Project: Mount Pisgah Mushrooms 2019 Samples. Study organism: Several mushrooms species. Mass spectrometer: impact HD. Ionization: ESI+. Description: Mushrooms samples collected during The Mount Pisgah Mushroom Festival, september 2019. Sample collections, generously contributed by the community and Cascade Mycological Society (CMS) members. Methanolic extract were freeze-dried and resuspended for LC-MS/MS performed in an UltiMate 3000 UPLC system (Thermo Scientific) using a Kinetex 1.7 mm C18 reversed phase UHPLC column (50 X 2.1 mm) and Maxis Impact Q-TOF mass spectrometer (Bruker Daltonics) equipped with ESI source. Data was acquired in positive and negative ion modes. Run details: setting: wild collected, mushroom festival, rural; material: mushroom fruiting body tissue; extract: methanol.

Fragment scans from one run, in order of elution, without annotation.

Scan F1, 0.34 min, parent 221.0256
(72.049 2%)
(74.030 2%)
(84.015 3%)
(84.051 40%)
(85.054 3%)
(96.016 1%)
(98.031 2%)
(102.028 100%)
(102.065 1%)
(103.031 4%)
(126.029 1%)
(130.062 45%)
(131.065 3%)
(138.032 7%)
(144.043 2%)
(176.107 50%)
(177.113 2%)

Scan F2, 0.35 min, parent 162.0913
(60.051 3%)
(70.035 10%)
(77.009 2%)
(81.039 2%)
(83.039 2%)
(84.015 18%)
(84.999 52%)
(87.018 2%)
(98.032 29%)
(98.948 2%)
(100.050 3%)
(102.028 2%)
(102.064 94%)
(103.012 94%)
(103.069 7%)
(104.018 2%)
(145.027 2%)
(146.045 2%)
(160.068 2%)
(162.091 100%)

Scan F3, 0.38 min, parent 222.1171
(70.033 1%)
(72.050 2%)
(82.984 2%)
(84.014 4%)
(84.052 46%)
(85.053 2%)
(87.015 3%)
(92.020 1%)
(95.033 2%)
(96.017 1%)
(98.033 1%)
(100.997 1%)
(102.028 100%)
(102.064 3%)
(103.032 5%)
(104.030 1%)
(105.015 1%)
(112.012 1%)
(115.016 2%)
(119.038 2%)
(123.027 1%)
(126.032 3%)
(130.036 1%)
(130.062 43%)
(131.066 2%)
(132.055 1%)
(138.032 6%)
(143.021 2%)
(148.070 2%)
(160.054 1%)
(161.039 2%)
(176.108 52%)
(177.110 2%)
(178.069 3%)
(178.111 1%)
(222.117 12%)

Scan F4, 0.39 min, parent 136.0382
(64.982 3%)
(66.998 2%)
(91.025 4%)
(91.996 19%)
(93.000 1%)
(94.011 7%)
(107.022 1%)
(109.024 5%)
(110.010 1%)
(119.010 100%)
(120.011 6%)
(136.038 57%)

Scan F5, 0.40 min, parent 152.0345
(79.995 4%)
(82.011 3%)
(92.979 1%)
(107.008 6%)
(109.024 3%)
(110.009 36%)
(111.010 2%)
(128.020 4%)
(134.023 4%)
(135.006 100%)
(136.010 7%)
(152.035 23%)

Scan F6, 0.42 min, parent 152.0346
(79.994 4%)
(82.010 2%)
(92.978 3%)
(107.009 4%)
(109.024 2%)
(110.009 41%)
(128.021 6%)
(134.023 5%)
(135.006 100%)
(136.008 7%)
(152.034 24%)

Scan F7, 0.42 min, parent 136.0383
(64.980 2%)
(82.010 4%)
(91.026 5%)
(91.995 19%)
(94.012 8%)
(103.028 2%)
(105.020 1%)
(107.023 4%)
(109.023 2%)
(110.008 6%)
(119.010 100%)
(120.012 6%)
(136.038 49%)

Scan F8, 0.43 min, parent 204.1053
(69.004 3%)
(71.018 3%)
(79.982 2%)
(82.983 19%)
(84.018 4%)
(84.052 5%)
(84.999 100%)
(86.067 15%)
(96.051 2%)
(98.032 17%)
(98.070 11%)
(99.037 2%)
(100.995 7%)
(102.028 2%)
(103.984 3%)
(110.949 4%)
(110.980 2%)
(112.053 3%)
(115.015 7%)
(116.046 4%)
(124.017 3%)
(124.997 3%)
(128.081 2%)
(128.959 5%)
(138.030 4%)
(140.961 3%)
(144.042 22%)
(144.081 5%)
(145.026 3%)
(156.152 2%)
(156.960 2%)
(158.096 14%)
(160.055 2%)
(162.036 3%)
(162.091 4%)
(174.059 3%)

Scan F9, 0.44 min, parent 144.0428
(70.035 26%)
(71.036 3%)
(81.038 3%)
(84.015 7%)
(84.051 4%)
(90.961 2%)
(98.032 100%)
(99.036 8%)
(113.004 5%)
(144.043 10%)

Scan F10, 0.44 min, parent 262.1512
(84.015 2%)
(84.999 100%)
(86.003 3%)
(98.032 2%)
(101.032 1%)
(103.012 2%)
(116.045 2%)
(129.054 2%)
(131.057 1%)
(144.043 3%)
(144.079 18%)
(145.027 15%)
(145.083 1%)
(162.092 1%)
(185.061 5%)
(204.106 3%)
(262.151 31%)

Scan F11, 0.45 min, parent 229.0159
(70.034 16%)
(84.016 33%)
(84.052 55%)
(86.031 3%)
(91.030 3%)
(93.040 2%)
(98.009 5%)
(98.032 86%)
(99.035 5%)
(105.016 3%)
(111.023 3%)
(114.030 3%)
(116.044 28%)
(117.046 3%)
(124.966 3%)
(137.017 3%)
(138.031 3%)
(138.070 2%)
(140.055 2%)
(142.064 49%)
(144.042 100%)
(145.046 8%)
(146.051 5%)
(167.042 4%)
(168.049 4%)
(170.060 4%)
(172.010 3%)
(172.079 4%)
(184.113 2%)
(193.986 3%)
(200.988 3%)
(212.043 3%)
(227.060 3%)
(229.017 13%)

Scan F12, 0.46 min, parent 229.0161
(70.033 3%)
(71.018 10%)
(73.992 2%)
(84.015 88%)
(84.051 17%)
(85.020 2%)
(85.057 3%)
(94.041 3%)
(94.950 3%)
(98.033 93%)
(99.015 12%)
(99.036 5%)
(105.042 3%)
(108.055 4%)
(112.016 5%)
(114.030 4%)
(116.045 61%)
(117.049 3%)
(124.051 4%)
(135.068 2%)
(138.033 3%)
(140.024 3%)
(140.042 3%)
(140.958 4%)
(141.078 3%)
(142.063 42%)
(142.099 4%)
(143.063 4%)
(144.043 100%)
(145.047 8%)
(149.051 3%)
(167.037 3%)
(172.006 3%)
(185.052 5%)
(190.019 5%)
(229.014 2%)

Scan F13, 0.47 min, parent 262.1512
(68.018 1%)
(69.039 2%)
(70.034 5%)
(79.024 2%)
(84.015 2%)
(84.053 1%)
(84.999 100%)
(85.047 2%)
(86.003 4%)
(86.031 11%)
(97.036 1%)
(98.032 2%)
(101.033 2%)
(103.013 3%)
(113.045 1%)
(114.028 11%)
(116.045 15%)
(117.048 1%)
(131.057 15%)
(132.042 4%)
(144.043 3%)
(144.079 15%)
(145.026 12%)
(146.030 1%)
(149.070 2%)
(159.043 2%)
(162.090 2%)
(185.062 4%)
(203.073 2%)
(204.105 2%)
(262.151 23%)

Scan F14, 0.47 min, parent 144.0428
(70.034 19%)
(84.015 12%)
(84.052 4%)
(98.032 100%)
(99.035 11%)
(144.043 7%)

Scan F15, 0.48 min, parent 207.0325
(68.966 8%)
(72.997 2%)
(82.983 100%)
(83.987 3%)
(84.983 1%)
(84.998 3%)
(94.995 1%)
(100.996 38%)
(101.996 2%)
(108.018 1%)
(110.981 29%)
(115.013 51%)
(116.018 1%)
(124.999 14%)
(128.045 1%)
(128.995 12%)
(138.979 17%)
(141.996 1%)
(143.012 4%)
(152.997 4%)
(156.991 17%)
(170.975 1%)
(175.004 5%)

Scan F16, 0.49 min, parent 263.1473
(68.016 2%)
(69.038 8%)
(70.034 15%)
(73.033 3%)
(79.023 2%)
(83.020 2%)
(84.016 4%)
(84.052 3%)
(84.999 100%)
(85.047 6%)
(86.004 8%)
(86.031 36%)
(86.067 3%)
(87.003 2%)
(96.016 2%)
(97.038 3%)
(98.033 2%)
(101.034 2%)
(103.013 5%)
(114.029 44%)
(115.032 2%)
(116.044 47%)
(117.047 2%)
(122.045 2%)
(130.060 2%)
(131.058 37%)
(132.041 12%)
(138.032 3%)
(144.043 3%)
(144.079 17%)
(145.027 13%)
(149.069 6%)
(159.043 5%)
(162.089 2%)
(185.063 4%)
(204.106 2%)

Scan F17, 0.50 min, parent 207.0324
(68.966 9%)
(72.996 3%)
(82.960 2%)
(82.983 100%)
(83.987 2%)
(84.990 2%)
(100.996 30%)
(101.998 1%)
(110.948 1%)
(110.982 31%)
(115.013 59%)
(116.015 1%)
(117.009 2%)
(124.999 16%)
(125.046 1%)
(128.994 14%)
(131.065 2%)
(135.982 2%)
(138.979 19%)
(152.997 5%)
(156.992 16%)
(157.995 2%)
(160.024 1%)
(174.059 3%)
(175.002 4%)
(178.029 3%)
(182.058 2%)
(188.988 1%)

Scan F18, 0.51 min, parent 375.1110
(150.033 8%)
(151.017 75%)
(152.020 6%)
(176.051 9%)
(177.052 1%)
(206.064 75%)
(207.067 9%)
(237.048 2%)
(252.072 100%)
(253.076 10%)
(254.077 2%)

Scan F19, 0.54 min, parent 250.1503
(71.053 2%)
(81.003 2%)
(84.015 3%)
(84.999 5%)
(88.083 3%)
(96.016 3%)
(97.000 5%)
(98.031 3%)
(98.069 2%)
(99.016 2%)
(100.085 6%)
(102.027 3%)
(112.087 2%)
(116.044 3%)
(127.015 4%)
(128.047 2%)
(130.098 5%)
(142.099 5%)
(143.034 2%)
(144.043 7%)
(151.017 10%)
(154.102 7%)
(158.059 9%)
(158.097 3%)
(162.054 2%)
(166.101 6%)
(170.098 6%)
(172.113 9%)
(176.072 28%)
(184.114 4%)
(196.117 2%)
(206.062 3%)
(214.127 33%)
(215.129 3%)
(232.139 100%)
(233.141 9%)

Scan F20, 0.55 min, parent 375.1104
(150.032 7%)
(151.017 65%)
(152.020 6%)
(176.051 7%)
(177.054 1%)
(206.064 70%)
(207.067 7%)
(216.104 1%)
(252.072 100%)
(253.074 11%)
(254.078 2%)

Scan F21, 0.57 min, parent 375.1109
(86.067 1%)
(150.033 5%)
(151.017 67%)
(152.021 3%)
(176.051 9%)
(177.054 1%)
(191.042 2%)
(205.052 4%)
(206.063 69%)
(207.066 8%)
(208.074 1%)
(216.104 3%)
(237.047 2%)
(252.072 100%)
(253.075 11%)
(254.079 2%)

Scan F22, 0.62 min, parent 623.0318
(125.967 4%)
(269.923 5%)
(289.932 7%)
(290.915 4%)
(291.928 4%)
(329.949 4%)
(331.944 10%)
(351.952 7%)
(353.946 4%)
(373.956 5%)
(393.964 20%)
(395.961 4%)
(413.969 13%)
(415.968 12%)
(455.983 19%)
(457.976 4%)
(475.990 18%)
(477.985 34%)
(540.005 88%)
(541.005 11%)
(558.015 33%)
(623.032 100%)

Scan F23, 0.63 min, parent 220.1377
(69.998 8%)
(81.041 3%)
(84.013 4%)
(85.000 6%)
(85.034 5%)
(86.031 13%)
(86.067 10%)
(90.027 20%)
(95.020 17%)
(96.053 8%)
(97.996 35%)
(98.949 5%)
(103.047 6%)
(110.032 5%)
(113.033 11%)
(114.029 8%)
(116.006 6%)
(124.051 87%)
(125.054 5%)
(128.047 8%)
(130.099 4%)
(132.078 6%)
(136.908 4%)
(142.063 27%)
(142.099 17%)
(146.058 100%)
(156.077 5%)
(160.076 10%)
(166.064 4%)
(166.100 3%)
(184.078 31%)
(184.114 22%)
(193.033 3%)
(202.090 21%)
(202.126 67%)
(203.127 4%)

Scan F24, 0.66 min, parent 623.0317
(289.931 5%)
(331.945 8%)
(351.954 5%)
(353.949 4%)
(393.963 18%)
(413.971 13%)
(415.967 11%)
(455.982 13%)
(457.979 5%)
(475.992 15%)
(477.986 33%)
(478.984 4%)
(540.004 82%)
(541.007 9%)
(558.015 28%)
(623.032 100%)

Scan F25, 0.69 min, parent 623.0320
(289.931 4%)
(331.944 9%)
(351.948 6%)
(353.946 5%)
(393.965 14%)
(413.969 11%)
(415.967 10%)
(455.982 14%)
(457.979 5%)
(475.990 16%)
(477.984 29%)
(478.982 4%)
(540.004 77%)
(541.007 9%)
(558.014 23%)
(623.032 100%)

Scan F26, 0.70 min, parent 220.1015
(67.022 6%)
(69.999 19%)
(72.013 9%)
(73.990 3%)
(81.039 4%)
(85.035 13%)
(90.026 38%)
(91.026 3%)
(95.021 24%)
(96.053 10%)
(97.996 45%)
(98.948 4%)
(103.046 5%)
(112.048 5%)
(113.035 7%)
(115.011 4%)
(116.009 7%)
(124.051 100%)
(128.048 4%)
(130.063 4%)
(130.098 6%)
(142.063 28%)
(143.015 4%)
(146.058 16%)
(147.066 4%)
(148.995 3%)
(152.998 4%)
(160.075 11%)
(162.056 4%)
(166.067 5%)
(174.096 4%)
(184.078 30%)
(184.116 5%)
(202.090 24%)
(202.127 15%)
(220.101 7%)

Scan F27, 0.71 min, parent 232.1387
(84.053 2%)
(84.999 100%)
(86.003 4%)
(129.055 2%)
(144.079 11%)
(173.060 10%)
(230.075 1%)
(232.138 10%)

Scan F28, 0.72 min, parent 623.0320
(125.967 4%)
(289.932 5%)
(331.944 9%)
(351.953 6%)
(353.944 5%)
(393.963 17%)
(413.971 10%)
(415.965 12%)
(455.984 14%)
(457.978 5%)
(475.990 17%)
(477.985 31%)
(540.004 79%)
(541.006 10%)
(558.013 28%)
(623.032 100%)

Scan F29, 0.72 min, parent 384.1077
(136.039 14%)
(148.039 2%)
(162.056 24%)
(163.059 2%)
(188.037 13%)
(189.039 2%)
(192.033 14%)
(193.035 2%)
(205.047 1%)
(206.050 9%)
(207.051 2%)
(216.036 2%)
(234.047 16%)
(235.050 2%)
(252.058 100%)
(253.060 10%)
(254.067 1%)
(384.110 3%)

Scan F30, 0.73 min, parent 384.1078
(136.038 15%)
(148.040 2%)
(162.057 25%)
(163.060 2%)
(188.038 15%)
(189.039 2%)
(192.033 15%)
(193.038 1%)
(206.050 13%)
(216.035 2%)
(234.046 17%)
(235.050 2%)
(252.058 100%)
(253.061 10%)
(384.108 3%)
